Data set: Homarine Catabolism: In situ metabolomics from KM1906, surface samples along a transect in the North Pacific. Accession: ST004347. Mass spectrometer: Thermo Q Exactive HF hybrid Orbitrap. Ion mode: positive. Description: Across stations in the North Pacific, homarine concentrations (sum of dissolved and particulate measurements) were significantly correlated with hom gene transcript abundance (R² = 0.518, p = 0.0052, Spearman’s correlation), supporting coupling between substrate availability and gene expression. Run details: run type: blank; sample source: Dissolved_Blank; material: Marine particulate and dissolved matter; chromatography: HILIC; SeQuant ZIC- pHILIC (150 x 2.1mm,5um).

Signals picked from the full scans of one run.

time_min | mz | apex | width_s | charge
3.04 | 235.080 | 2.9e4 | 55 | -
3.04 | 442.869 | 1.9e4 | 24 | -
3.06 | 208.191 | 2.0e4 | 12 | -
3.06 | 121.966 | 1.9e4 | 25 | -
3.07 | 261.121 | 5.7e4 | 123 | -
3.07 | 227.212 | 1.7e4 | 7 | -
3.07 | 117.066 | 1.6e4 | 13 | -
3.09 | 234.133 | 2.1e4 | 21 | -
3.09 | 157.097 | 1.6e4 | 17 | -
3.09 | 227.201 | 1.5e4 | 9 | -
3.10 | 126.128 | 1.7e4 | 12 | -
3.10 | 216.159 | 1.6e4 | 7 | -
3.12 | 126.074 | 1.8e4 | 19 | -
3.13 | 240.065 | 2.5e4 | 81 | -
3.13 | 215.164 | 1.5e4 | 6 | -
3.15 | 95.019 | 2.0e4 | 24 | -
3.15 | 273.253 | 1.6e4 | 15 | -
3.15 | 106.066 | 1.5e4 | 8 | -
3.16 | 113.071 | 3.5e4 | 47 | -
3.16 | 355.368 | 2.3e4 | 25 | -
3.16 | 100.040 | 1.8e4 | 19 | -
3.16 | 456.883 | 1.6e4 | 18 | -
3.18 | 183.149 | 1.7e4 | 8 | -
3.20 | 153.066 | 2.3e4 | 31 | -
3.20 | 212.033 | 1.8e4 | 44 | -
3.21 | 146.081 | 1.9e4 | 32 | -
3.21 | 383.114 | 1.8e4 | 9 | -
3.21 | 124.112 | 1.6e4 | 8 | -
3.23 | 152.128 | 1.6e4 | 36 | -
3.24 | 139.075 | 2.2e4 | 29 | -
3.24 | 227.315 | 2.0e4 | 20 | -
3.24 | 155.081 | 1.8e4 | 11 | -
3.24 | 427.025 | 1.5e4 | 7 | -
3.26 | 151.050 | 4.8e4 | 26 | -
3.26 | 189.148 | 1.7e4 | 10 | -
3.26 | 165.139 | 1.7e4 | 14 | -
3.28 | 171.055 | 3.1e4 | 29 | -
3.28 | 469.938 | 1.7e4 | 15 | -
3.28 | 284.295 | 1.5e4 | 6 | -
3.29 | 186.066 | 5.1e4 | 35 | -
3.29 | 157.170 | 2.8e4 | 39 | -
3.29 | 148.051 | 2.5e4 | 46 | -
3.29 | 360.180 | 1.8e4 | 14 | -
3.29 | 265.061 | 1.6e4 | 6 | -
3.31 | 240.077 | 1.8e4 | 11 | -
3.31 | 182.117 | 1.8e4 | 14 | -
3.31 | 180.982 | 1.7e4 | 25 | -
3.31 | 371.327 | 1.6e4 | 18 | -
3.32 | 191.128 | 2.0e4 | 51 | -
3.32 | 130.065 | 1.7e4 | 12 | -
3.34 | 141.038 | 6.3e4 | 21 | -
3.34 | 126.128 | 1.9e4 | 22 | -
3.34 | 394.352 | 1.8e4 | 12 | -
3.35 | 218.936 | 2.4e4 | 36 | -
3.35 | 112.112 | 1.5e4 | 7 | -
3.37 | 107.061 | 4.4e4 | 21 | -
3.37 | 185.092 | 4.4e4 | 20 | -
3.37 | 96.056 | 3.7e4 | 18 | -
3.37 | 84.057 | 3.5e4 | 19 | -
3.37 | 101.079 | 1.9e4 | 26 | -
3.37 | 198.113 | 1.8e4 | 16 | -
3.37 | 126.074 | 1.8e4 | 16 | -
3.37 | 105.070 | 1.8e4 | 8 | -
3.39 | 175.050 | 6.7e4 | 64 | -
3.39 | 85.051 | 2.4e4 | 20 | -
3.39 | 128.064 | 2.0e4 | 28 | -
3.39 | 123.055 | 2.0e4 | 20 | -
3.39 | 60.058 | 1.9e4 | 55 | -
3.39 | 208.934 | 1.7e4 | 50 | -
3.40 | 246.243 | 2.2e4 | 46 | -
3.40 | 198.149 | 2.0e4 | 23 | -
3.40 | 121.101 | 1.8e4 | 9 | -
3.40 | 251.223 | 1.8e4 | 11 | -
3.40 | 316.285 | 1.7e4 | 12 | -
3.42 | 160.097 | 2.7e4 | 57 | -
3.42 | 166.107 | 2.2e4 | 5 | -
3.42 | 113.060 | 1.8e4 | 5 | -
3.42 | 183.168 | 1.6e4 | 21 | -
3.43 | 106.065 | 2.1e4 | 11 | -
3.43 | 71.069 | 2.1e4 | 58 | -
3.43 | 256.059 | 1.8e4 | 5 | -
3.43 | 136.062 | 1.6e4 | 15 | -
3.45 | 157.086 | 2.6e4 | 63 | -
3.45 | 237.066 | 1.8e4 | 19 | -
3.45 | 73.040 | 1.5e4 | 10 | -
3.46 | 126.055 | 4.7e4 | 28 | -
3.46 | 120.081 | 2.1e4 | 11 | -
3.46 | 230.065 | 1.6e4 | 17 | -
3.48 | 135.055 | 5.7e4 | 23 | -
3.48 | 124.112 | 2.0e4 | 10 | -
3.48 | 456.884 | 1.8e4 | 19 | -
3.49 | 208.108 | 2.0e4 | 12 | -
3.51 | 176.092 | 2.8e4 | 35 | -
3.51 | 132.002 | 2.1e4 | 12 | -
3.51 | 521.358 | 1.7e4 | 23 | -
3.51 | 160.023 | 1.7e4 | 29 | -
3.51 | 340.348 | 1.6e4 | 9 | -
3.51 | 240.232 | 1.5e4 | 7 | -
3.53 | 130.006 | 5.6e4 | 22 | -
3.53 | 216.095 | 3.4e4 | 23 | -
3.53 | 179.064 | 2.7e4 | 86 | -
3.53 | 137.107 | 2.3e4 | 110 | -
3.53 | 200.128 | 2.1e4 | 7 | -
3.53 | 438.379 | 2.0e4 | 48 | -
3.53 | 314.147 | 1.7e4 | 26 | -
3.53 | 184.038 | 1.7e4 | 13 | -
3.54 | 278.903 | 2.8e4 | 38 | -
3.54 | 141.091 | 2.7e4 | 94 | -
3.54 | 354.939 | 2.2e4 | 34 | -
3.54 | 339.088 | 2.1e4 | 45 | -
3.54 | 170.154 | 2.0e4 | 14 | -
3.54 | 401.887 | 2.0e4 | 6 | -
3.54 | 121.101 | 1.7e4 | 18 | -
3.54 | 330.264 | 1.5e4 | 8 | -
3.56 | 68.050 | 2.3e4 | 91 | -
3.56 | 109.065 | 2.1e4 | 25 | -
3.56 | 218.211 | 1.8e4 | 8 | -
3.56 | 153.077 | 1.6e4 | 18 | -
3.57 | 127.056 | 2.5e4 | 54 | -
3.57 | 191.045 | 2.5e4 | 49 | -
3.57 | 71.050 | 2.2e4 | 21 | -
3.57 | 227.311 | 2.1e4 | 22 | -
3.57 | 105.070 | 1.8e4 | 12 | -
3.57 | 128.144 | 1.8e4 | 29 | -
3.57 | 251.223 | 1.5e4 | 18 | -
3.59 | 109.076 | 2.5e4 | 48 | -
3.59 | 371.327 | 1.7e4 | 13 | -
3.59 | 134.071 | 1.6e4 | 14 | -
3.60 | 236.952 | 4.8e4 | 18 | -
3.60 | 243.207 | 2.8e4 | 6 | -
3.60 | 208.170 | 2.1e4 | 61 | -
3.60 | 131.162 | 1.9e4 | 45 | -
3.60 | 346.175 | 1.8e4 | 30 | -
3.60 | 173.128 | 1.5e4 | 20 | -
3.62 | 411.109 | 2.3e4 | 20 | -
3.62 | 113.060 | 2.0e4 | 18 | -
3.62 | 181.014 | 1.8e4 | 39 | -
3.62 | 157.097 | 1.7e4 | 45 | -
3.62 | 160.133 | 1.5e4 | 6 | -
3.63 | 183.102 | 2.4e4 | 98 | -
3.63 | 115.076 | 2.4e4 | 51 | -
3.63 | 199.054 | 2.0e4 | 80 | -
3.63 | 198.113 | 2.0e4 | 8 | -
3.63 | 111.081 | 1.9e4 | 113 | -
3.63 | 124.070 | 1.8e4 | 11 | -
3.66 | 304.248 | 2.1e4 | 29 | -
3.66 | 169.086 | 1.9e4 | 18 | -
3.66 | 116.053 | 1.9e4 | 21 | -
3.66 | 356.279 | 1.8e4 | 24 | -
3.66 | 428.276 | 1.8e4 | 13 | -
3.68 | 217.061 | 4.5e4 | 46 | -
3.68 | 84.045 | 2.4e4 | 17 | -
3.68 | 425.267 | 2.2e4 | 28 | -
3.68 | 382.130 | 1.7e4 | 25 | -
3.69 | 366.051 | 2.8e4 | 29 | -
3.69 | 227.308 | 2.3e4 | 20 | -
3.69 | 75.094 | 2.2e4 | 82 | -
3.69 | 174.074 | 2.2e4 | 31 | -
3.69 | 166.086 | 1.8e4 | 9 | -
3.71 | 93.045 | 4.2e4 | 44 | -
3.71 | 99.068 | 3.8e4 | 25 | -
3.71 | 482.406 | 2.0e4 | 11 | -
3.71 | 552.871 | 1.8e4 | 12 | -
3.73 | 125.037 | 7.8e4 | 12 | -
3.73 | 136.039 | 4.0e4 | 22 | -
3.73 | 162.066 | 3.1e4 | 40 | -
3.73 | 84.058 | 2.8e4 | 27 | -
3.73 | 709.515 | 2.0e4 | 77 | -
3.73 | 124.112 | 2.0e4 | 16 | -
3.73 | 97.992 | 1.8e4 | 6 | -
3.73 | 264.159 | 1.8e4 | 9 | -
3.73 | 198.149 | 1.8e4 | 23 | -
3.73 | 197.071 | 1.7e4 | 6 | -
3.73 | 123.055 | 1.6e4 | 6 | -
3.74 | 104.037 | 1.7e4 | 23 | -
3.74 | 154.050 | 1.6e4 | 33 | -
3.76 | 117.111 | 2.5e4 | 175 | -
3.76 | 214.050 | 2.5e4 | 10 | -
3.76 | 95.019 | 2.1e4 | 70 | -
3.76 | 334.310 | 2.0e4 | 22 | -
3.76 | 416.373 | 1.9e4 | 19 | -
3.76 | 340.348 | 1.7e4 | 15 | -
3.76 | 288.253 | 1.6e4 | 25 | -
3.77 | 130.053 | 3.8e4 | 33 | -
3.77 | 119.061 | 2.9e4 | 36 | -
3.77 | 128.053 | 1.9e4 | 28 | -
3.77 | 497.970 | 1.6e4 | 10 | -
3.77 | 231.251 | 1.5e4 | 7 | -
3.79 | 161.005 | 7.1e4 | 22 | -
3.79 | 127.043 | 3.0e4 | 31 | -
3.79 | 267.076 | 2.4e4 | 31 | -
3.79 | 401.887 | 2.0e4 | 52 | -
3.79 | 249.185 | 1.8e4 | 9 | -
3.80 | 128.047 | 2.5e4 | 32 | -
3.80 | 193.095 | 2.3e4 | 43 | -
3.82 | 125.037 | 8.3e4 | 22 | -
3.82 | 165.066 | 5.8e4 | 38 | -
3.82 | 145.097 | 3.3e4 | 36 | -
3.82 | 131.057 | 2.7e4 | 27 | -
3.82 | 117.041 | 2.2e4 | 11 | -
3.82 | 148.039 | 2.0e4 | 28 | -
3.82 | 156.029 | 1.9e4 | 16 | -
3.82 | 428.276 | 1.7e4 | 8 | -
3.83 | 163.100 | 5.2e4 | 36 | -
3.83 | 159.999 | 4.3e4 | 22 | -
3.83 | 111.044 | 2.0e4 | 33 | -
3.83 | 382.877 | 2.0e4 | 46 | -
3.83 | 129.050 | 2.0e4 | 16 | -
3.83 | 425.267 | 1.7e4 | 27 | -
3.83 | 158.096 | 1.6e4 | 18 | -
3.83 | 356.279 | 1.5e4 | 25 | -
3.83 | 126.091 | 1.5e4 | 18 | -
3.85 | 162.055 | 3.4e4 | 31 | -
3.85 | 104.107 | 1.9e4 | 18 | -
3.85 | 469.939 | 1.6e4 | 8 | -
3.85 | 185.154 | 1.5e4 | 9 | -
3.86 | 127.050 | 6.2e4 | 31 | -
3.86 | 139.061 | 1.7e4 | 24 | -
3.86 | 131.082 | 1.6e4 | 7 | -
3.88 | 230.248 | 6.5e4 | 57 | -
3.88 | 166.050 | 5.3e4 | 44 | -
3.88 | 105.045 | 3.8e4 | 89 | -
3.88 | 180.065 | 2.9e4 | 26 | -
3.88 | 374.020 | 2.5e4 | 27 | -
3.88 | 314.147 | 1.9e4 | 14 | -
3.88 | 139.058 | 1.9e4 | 61 | -
3.88 | 65.027 | 1.8e4 | 14 | -
3.88 | 552.871 | 1.7e4 | 45 | -
3.89 | 391.961 | 3.3e4 | 32 | -
3.89 | 166.080 | 1.6e4 | 29 | -
3.89 | 210.028 | 1.6e4 | 6 | -
3.89 | 130.065 | 1.5e4 | 13 | -
3.91 | 214.050 | 2.0e4 | 5 | -
3.91 | 198.113 | 2.0e4 | 13 | -
3.91 | 199.144 | 1.8e4 | 10 | -
3.91 | 202.032 | 1.6e4 | 12 | -
3.91 | 202.144 | 1.5e4 | 21 | -
3.91 | 89.060 | 1.5e4 | 7 | -
3.93 | 213.093 | 1.6e4 | 17 | -
3.93 | 108.045 | 1.5e4 | 7 | -
3.94 | 118.123 | 9.1e4 | 42 | -
3.94 | 206.092 | 3.2e4 | 38 | -
3.94 | 117.102 | 2.2e4 | 95 | -
3.94 | 122.060 | 2.1e4 | 62 | -
3.94 | 246.243 | 1.7e4 | 50 | -
3.94 | 264.160 | 1.5e4 | 5 | -
3.96 | 141.113 | 8.5e4 | 18 | -
3.97 | 121.966 | 1.8e4 | 8 | -
3.97 | 366.373 | 1.8e4 | 6 | -
3.99 | 139.075 | 2.2e4 | 25 | -
3.99 | 183.149 | 2.1e4 | 99 | -
3.99 | 200.968 | 2.1e4 | 12 | -
3.99 | 173.092 | 1.7e4 | 31 | -
3.99 | 334.310 | 1.5e4 | 12 | -
4.00 | 106.053 | 3.7e4 | 121 | -
4.00 | 185.117 | 2.1e4 | 15 | -
4.00 | 399.891 | 2.0e4 | 63 | -
4.00 | 152.128 | 1.7e4 | 44 | -
4.00 | 208.181 | 1.6e4 | 9 | -
4.00 | 202.107 | 1.6e4 | 10 | -
4.00 | 239.149 | 1.5e4 | 19 | -
4.02 | 89.080 | 7.4e4 | 19 | -
4.02 | 72.045 | 2.0e4 | 33 | -
4.02 | 251.223 | 1.8e4 | 9 | -
4.03 | 338.056 | 3.0e4 | 19 | -
4.03 | 227.305 | 2.1e4 | 19 | -
4.03 | 111.064 | 2.0e4 | 23 | -
4.03 | 302.305 | 2.0e4 | 39 | -
4.03 | 166.086 | 2.0e4 | 20 | -
4.03 | 482.405 | 1.7e4 | 10 | -
4.03 | 226.211 | 1.6e4 | 26 | -
4.03 | 123.056 | 1.6e4 | 10 | -
4.03 | 105.070 | 1.5e4 | 13 | -
4.05 | 141.113 | 9.2e4 | 28 | -
4.05 | 148.039 | 2.7e4 | 13 | -
4.05 | 141.983 | 2.0e4 | 43 | -
4.05 | 125.096 | 2.0e4 | 46 | -
4.05 | 304.175 | 1.6e4 | 15 | -
4.06 | 126.055 | 4.7e4 | 25 | -
4.06 | 371.327 | 2.0e4 | 46 | -
4.06 | 437.346 | 1.5e4 | 6 | -
4.08 | 289.248 | 2.5e4 | 29 | -
4.08 | 475.297 | 2.4e4 | 157 | -
4.08 | 159.084 | 2.2e4 | 36 | -
4.08 | 126.091 | 1.6e4 | 6 | -
4.10 | 386.976 | 2.0e4 | 33 | -
4.10 | 112.112 | 1.6e4 | 12 | -
4.13 | 115.087 | 3.1e4 | 22 | -
4.13 | 354.939 | 1.9e4 | 12 | -
4.13 | 211.096 | 1.6e4 | 22 | -
4.14 | 126.074 | 2.0e4 | 42 | -
4.14 | 170.154 | 1.7e4 | 35 | -
4.16 | 358.234 | 1.7e4 | 13 | -
4.16 | 469.938 | 1.5e4 | 12 | -
4.17 | 113.079 | 2.0e4 | 15 | -
4.17 | 160.023 | 1.7e4 | 13 | -
4.17 | 213.094 | 1.5e4 | 4 | -
4.19 | 131.162 | 1.5e4 | 8 | -
4.20 | 158.081 | 1.8e4 | 71 | -
4.20 | 251.223 | 1.7e4 | 18 | -
4.20 | 168.123 | 1.7e4 | 12 | -
4.20 | 663.454 | 1.7e4 | 10 | -
4.20 | 180.982 | 1.6e4 | 10 | -
4.20 | 191.128 | 1.5e4 | 8 | -
4.22 | 144.927 | 2.2e4 | 51 | -
4.22 | 208.191 | 1.6e4 | 19 | -
4.23 | 82.066 | 2.2e4 | 63 | -
4.23 | 265.061 | 1.6e4 | 12 | -
4.25 | 139.112 | 2.1e4 | 42 | -
4.25 | 88.096 | 2.0e4 | 26 | -
4.27 | 112.051 | 3.9e4 | 29 | -
4.27 | 432.238 | 1.5e4 | 14 | -
4.28 | 218.936 | 2.0e4 | 32 | -
4.28 | 100.040 | 1.5e4 | 7 | -
4.30 | 235.108 | 4.5e4 | 34 | -
4.30 | 138.091 | 1.6e4 | 8 | -
4.30 | 139.075 | 1.6e4 | 24 | -
4.31 | 135.055 | 2.9e4 | 33 | -
4.31 | 145.979 | 1.9e4 | 22 | -
4.31 | 318.300 | 1.8e4 | 8 | -
4.31 | 113.035 | 1.6e4 | 34 | -
4.31 | 121.040 | 1.5e4 | 9 | -
4.34 | 322.910 | 2.1e4 | 49 | -
4.34 | 140.011 | 1.8e4 | 7 | -
4.34 | 334.310 | 1.7e4 | 20 | -
4.34 | 209.102 | 1.7e4 | 7 | -
4.34 | 153.077 | 1.6e4 | 14 | -
4.36 | 103.956 | 3.8e4 | 63 | -
4.36 | 112.040 | 3.5e4 | 30 | -
4.36 | 204.066 | 2.3e4 | 14 | -
4.36 | 208.934 | 2.2e4 | 77 | -
4.36 | 264.159 | 1.8e4 | 17 | -
4.36 | 172.133 | 1.7e4 | 7 | -
4.36 | 202.144 | 1.7e4 | 24 | -
4.36 | 84.045 | 1.6e4 | 9 | -
4.36 | 681.483 | 1.5e4 | 9 | -
4.37 | 99.055 | 6.2e4 | 60 | -
4.37 | 340.348 | 1.8e4 | 24 | -
4.37 | 146.060 | 1.6e4 | 17 | -
4.39 | 136.051 | 4.2e4 | 29 | -
4.39 | 212.033 | 2.0e4 | 58 | -
4.39 | 193.060 | 1.8e4 | 36 | -
4.39 | 132.965 | 1.7e4 | 21 | -
4.39 | 130.065 | 1.6e4 | 26 | -
4.39 | 288.253 | 1.6e4 | 8 | -
4.41 | 383.153 | 4.3e4 | 38 | -
4.42 | 258.170 | 2.2e4 | 19 | -
4.44 | 143.054 | 4.5e4 | 22 | -
4.44 | 183.169 | 2.7e4 | 62 | -
4.44 | 191.128 | 2.1e4 | 13 | -
4.44 | 208.170 | 1.8e4 | 34 | -
4.44 | 258.279 | 1.7e4 | 6 | -
4.44 | 358.234 | 1.5e4 | 10 | -
4.44 | 131.162 | 1.5e4 | 36 | -
4.45 | 156.991 | 2.1e4 | 109 | -
4.45 | 469.938 | 1.7e4 | 13 | -
4.45 | 109.065 | 1.7e4 | 9 | -
4.47 | 117.066 | 1.9e4 | 33 | -
4.48 | 209.154 | 1.7e4 | 12 | -
4.50 | 168.065 | 2.1e4 | 52 | -
4.50 | 164.107 | 1.7e4 | 9 | -
4.50 | 447.347 | 1.6e4 | 8 | -
4.51 | 200.071 | 7.2e4 | 40 | -
4.51 | 96.056 | 4.5e4 | 9 | -
4.51 | 120.056 | 3.9e4 | 11 | -
4.51 | 278.903 | 3.1e4 | 37 | -
4.51 | 332.186 | 2.9e4 | 78 | -
4.51 | 84.056 | 2.9e4 | 18 | -
4.51 | 106.066 | 2.2e4 | 24 | -
4.51 | 123.055 | 2.1e4 | 26 | -
4.51 | 132.121 | 2.1e4 | 68 | -
4.51 | 218.211 | 2.0e4 | 41 | -
4.51 | 70.041 | 1.9e4 | 8 | -
4.51 | 115.076 | 1.9e4 | 56 | -
4.51 | 134.096 | 1.8e4 | 6 | -
4.51 | 302.305 | 1.8e4 | 16 | -
4.51 | 71.050 | 1.8e4 | 17 | -
4.51 | 180.982 | 1.7e4 | 12 | -
4.51 | 121.040 | 1.7e4 | 9 | -
4.51 | 73.040 | 1.6e4 | 15 | -
4.51 | 120.081 | 1.5e4 | 13 | -
4.51 | 138.091 | 1.5e4 | 10 | -
4.53 | 144.081 | 2.1e4 | 21 | -
4.53 | 227.200 | 2.0e4 | 96 | -
4.53 | 278.211 | 1.6e4 | 24 | -
4.55 | 98.051 | 5.6e4 | 5 | -
4.55 | 143.107 | 2.2e4 | 82 | -
4.55 | 273.254 | 1.5e4 | 28 | -
4.56 | 200.128 | 4.2e4 | 68 | -
4.56 | 536.165 | 3.3e4 | 72 | -
4.56 | 105.034 | 2.1e4 | 52 | -
4.56 | 157.097 | 1.6e4 | 12 | -
4.56 | 521.358 | 1.6e4 | 7 | -
4.56 | 226.211 | 1.5e4 | 7 | -
4.56 | 208.191 | 1.5e4 | 6 | -
4.58 | 304.248 | 2.6e4 | 85 | -
4.58 | 339.088 | 2.2e4 | 48 | -
4.58 | 160.023 | 2.1e4 | 19 | -
4.58 | 350.326 | 1.6e4 | 25 | -
4.59 | 130.065 | 1.9e4 | 8 | -
